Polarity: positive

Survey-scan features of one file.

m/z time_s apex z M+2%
511.502 932 1.8e1 - -
680.721 932 1.6e1 - -
102.131 932 1.6e1 - -
302.906 932 1.2e1 - -
467.282 932 1.1e1 - -
228.201 932 8.1e0 - -
580.589 932 4.7e1 - -
645.615 932 2.3e1 - -
492.465 932 1.9e1 - -
603.579 932 1.9e1 - -
677.668 932 1.7e1 - -
357.256 932 1.3e1 - -
101.969 932 9.6e0 - -
639.173 932 9.1e0 - -
534.500 933 3.4e1 - -
588.558 933 3.3e1 - -
512.523 933 2.8e1 - -
146.987 933 2.6e1 - -
700.668 933 2.0e1 - -
544.489 933 2.0e1 - -
611.649 933 1.9e1 - -
285.917 933 1.2e1 - -
620.613 933 4.1e1 - -
596.621 933 4.0e1 - -
496.485 933 3.1e1 - -
114.019 933 1.9e1 - -
541.557 933 1.8e1 - -
336.323 933 9.1e0 - -
618.605 934 5.0e1 - -
660.646 934 3.1e1 - -
504.462 934 1.2e1 - -
726.697 934 1.0e1 - -
664.674 934 2.9e1 - -
571.489 934 2.0e1 - -
241.893 934 1.6e1 - -
531.489 934 8.1e0 - -
562.536 935 4.5e1 - -
245.886 935 3.5e1 - -
616.585 935 3.2e1 - -
498.515 935 2.7e1 - -
649.653 935 2.4e1 - -
141.964 935 3.3e1 - -
484.489 935 2.1e1 - -
598.628 935 1.8e1 - -
615.551 935 1.5e1 - -
559.502 935 1.4e1 - -
513.525 935 1.4e1 - -
624.532 935 1.3e1 - -
485.293 935 1.1e1 - -
508.490 936 3.9e1 1 -
596.608 936 3.4e1 - -
674.657 936 3.1e1 - -
165.993 936 2.8e1 - -
506.468 936 2.7e1 - -
541.569 936 2.2e1 - -
453.790 936 2.1e1 - -
527.543 936 1.9e1 - -
718.724 936 1.8e1 - -
584.510 936 1.8e1 - -
639.693 936 1.3e1 - -
634.630 936 4.6e1 - -
630.607 936 3.3e1 - -
591.575 936 3.1e1 - -
633.615 936 3.1e1 - -
563.533 936 2.9e1 - -
619.609 936 2.8e1 - -
690.689 936 2.4e1 - -
561.535 936 2.2e1 - -
570.475 936 1.8e1 - -
715.212 936 1.8e1 - -
100.959 936 1.3e1 - -
648.647 937 4.4e1 - -
568.581 937 3.9e1 - -
551.533 937 3.1e1 - -
651.651 937 2.7e1 - -
591.563 937 2.6e1 - -
494.479 937 2.5e1 - -
645.606 937 1.8e1 - -
669.633 937 1.2e1 - -
522.503 937 4.6e1 - -
632.616 937 4.2e1 - -
512.528 937 2.9e1 - -
631.603 937 2.4e1 - -
136.028 937 1.7e1 - -
507.476 937 1.6e1 - -
157.000 937 1.0e1 - -
576.552 938 5.0e1 - -
588.563 938 3.6e1 - -
658.637 938 3.1e1 - -
629.585 938 2.5e1 - -
549.514 938 2.4e1 - -
670.622 938 2.0e1 - -
112.089 938 1.8e1 - -
500.521 938 1.6e1 - -
697.652 938 1.4e1 - -
507.275 938 3.9e1 - -
284.912 938 2.7e1 - -
182.194 938 2.3e1 - -
582.601 939 4.4e1 - -
616.591 939 3.2e1 - -
621.608 939 2.9e1 - -
647.631 939 2.9e1 - -
640.615 939 2.8e1 - -
142.991 939 2.6e1 - -
716.710 939 1.6e1 - -
681.722 939 1.5e1 - -
557.598 939 9.1e0 - -
604.586 939 5.0e1 - -
548.521 939 4.5e1 - -
644.617 939 3.7e1 - -
662.658 939 3.7e1 - -
565.565 939 2.8e1 - -
443.345 939 1.2e1 - -
533.367 939 1.0e1 - -
105.961 939 9.1e0 - -
568.589 940 4.4e1 - -
546.507 940 3.1e1 - -
577.563 940 3.1e1 - -
600.552 940 2.8e1 - -
613.472 940 1.1e1 - -
562.541 940 4.3e1 - -
560.528 940 3.4e1 - -
498.505 940 2.7e1 - -
927.257 940 2.0e1 - -
457.331 940 1.2e1 - -
624.652 941 4.7e1 - -
638.649 941 3.8e1 - -
646.627 941 3.6e1 - -
245.885 941 3.6e1 - -
165.998 941 2.8e1 - -
429.410 941 2.6e1 - -
663.470 941 1.8e1 - -
393.315 941 1.1e1 - -
137.969 941 8.1e0 - -
145.963 941 3.6e1 - -
630.589 941 3.4e1 - -
534.510 941 3.3e1 - -
676.687 941 3.0e1 - -
284.917 941 2.9e1 - -
357.264 941 2.2e1 - -
535.504 941 1.9e1 - -
466.430 941 1.4e1 - -
124.093 941 8.1e0 - -
554.565 942 4.6e1 - -
660.650 942 3.5e1 - -
581.581 942 3.4e1 - -
146.982 942 3.2e1 - -
609.614 942 3.1e1 - -
595.605 942 2.7e1 - -
589.549 942 2.4e1 - -
506.475 942 2.2e1 - -
714.697 942 1.8e1 - -
740.728 942 1.2e1 - -
603.573 942 3.4e1 - -
575.551 942 2.5e1 - -
617.580 942 2.3e1 - -
558.509 942 2.3e1 - -
661.645 942 2.2e1 - -
527.541 942 1.6e1 - -
125.978 942 9.1e0 - -
250.180 942 9.1e0 - -
634.635 943 4.9e1 - -
551.547 943 3.2e1 - -
510.506 943 3.1e1 - -
600.561 943 2.5e1 - -
696.649 943 2.1e1 - -
561.522 943 1.7e1 - -
492.459 943 1.6e1 - -
533.482 943 1.6e1 - -
170.100 943 1.2e1 - -
445.305 943 9.1e0 - -
605.595 943 3.5e1 - -
619.594 943 3.0e1 - -
523.504 943 2.9e1 - -
690.695 943 2.7e1 - -
138.980 943 2.1e1 - -
671.659 943 1.3e1 - -
492.475 943 1.3e1 - -
619.430 943 1.2e1 - -
699.681 943 1.1e1 - -
113.965 943 1.0e1 - -
732.745 943 9.1e0 - -
186.982 944 4.8e1 - -
555.578 944 2.2e1 - -
675.660 944 1.9e1 - -
765.474 944 1.7e1 - -
509.491 944 1.6e1 - -
718.736 944 1.1e1 - -
562.535 944 4.6e1 - -
526.529 944 4.1e1 - -
662.664 944 3.6e1 - -
651.671 944 2.3e1 - -
659.645 944 1.7e1 - -
684.665 944 1.6e1 - -
538.545 945 4.9e1 - -
646.635 945 4.2e1 - -
650.670 945 3.2e1 - -
700.689 945 1.8e1 - -
624.656 945 3.9e1 - -
522.500 945 3.8e1 - -
